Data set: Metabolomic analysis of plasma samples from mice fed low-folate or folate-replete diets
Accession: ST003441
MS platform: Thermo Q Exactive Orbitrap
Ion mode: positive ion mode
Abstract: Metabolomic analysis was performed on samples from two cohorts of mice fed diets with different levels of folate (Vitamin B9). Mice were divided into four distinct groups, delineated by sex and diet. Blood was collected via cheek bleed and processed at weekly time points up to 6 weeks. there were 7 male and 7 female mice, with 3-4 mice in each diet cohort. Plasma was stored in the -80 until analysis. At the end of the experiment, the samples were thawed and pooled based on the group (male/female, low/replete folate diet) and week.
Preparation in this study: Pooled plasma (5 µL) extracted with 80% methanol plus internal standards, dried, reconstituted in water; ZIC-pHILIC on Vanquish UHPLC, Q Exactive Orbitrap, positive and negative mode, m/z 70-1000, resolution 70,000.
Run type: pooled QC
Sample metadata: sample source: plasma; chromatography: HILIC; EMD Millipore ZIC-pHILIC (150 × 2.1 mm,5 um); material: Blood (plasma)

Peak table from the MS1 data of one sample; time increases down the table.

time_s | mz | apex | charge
541 | 744.774 | 7.8e5 | -
541 | 930.926 | 4.8e5 | -
541 | 111.055 | 4.3e5 | -
543 | 750.390 | 1.1e6 | -
543 | 83.060 | 9.9e5 | -
543 | 853.308 | 8.1e5 | -
543 | 968.695 | 6.6e5 | -
543 | 327.140 | 6.3e5 | -
543 | 117.076 | 5.9e5 | -
543 | 194.118 | 4.2e5 | -
544 | 252.078 | 8.1e5 | -
544 | 676.310 | 6.9e5 | -
544 | 714.230 | 6.1e5 | -
544 | 212.104 | 4.6e5 | -
544 | 374.092 | 4.4e5 | -
544 | 200.103 | 3.7e5 | -
545 | 217.129 | 1.2e6 | -
545 | 808.581 | 7.1e5 | -
545 | 652.474 | 5.3e5 | -
545 | 385.003 | 5.2e5 | -
545 | 165.081 | 3.9e5 | -
546 | 186.106 | 6.8e5 | -
546 | 406.079 | 6.2e5 | -
546 | 212.084 | 5.2e5 | -
546 | 457.171 | 3.9e5 | -
546 | 297.004 | 2.9e5 | -
547 | 968.472 | 1.0e6 | -
547 | 219.026 | 6.7e5 | -
547 | 214.099 | 6.2e5 | -
547 | 221.063 | 5.5e5 | -
547 | 487.090 | 5.3e5 | -
547 | 743.641 | 4.8e5 | -
548 | 495.075 | 1.1e6 | -
548 | 708.372 | 9.8e5 | -
548 | 247.129 | 6.1e5 | -
548 | 988.810 | 4.5e5 | -
548 | 494.079 | 4.3e5 | -
548 | 162.076 | 4.1e5 | -
548 | 813.617 | 3.8e5 | -
549 | 681.948 | 5.8e5 | -
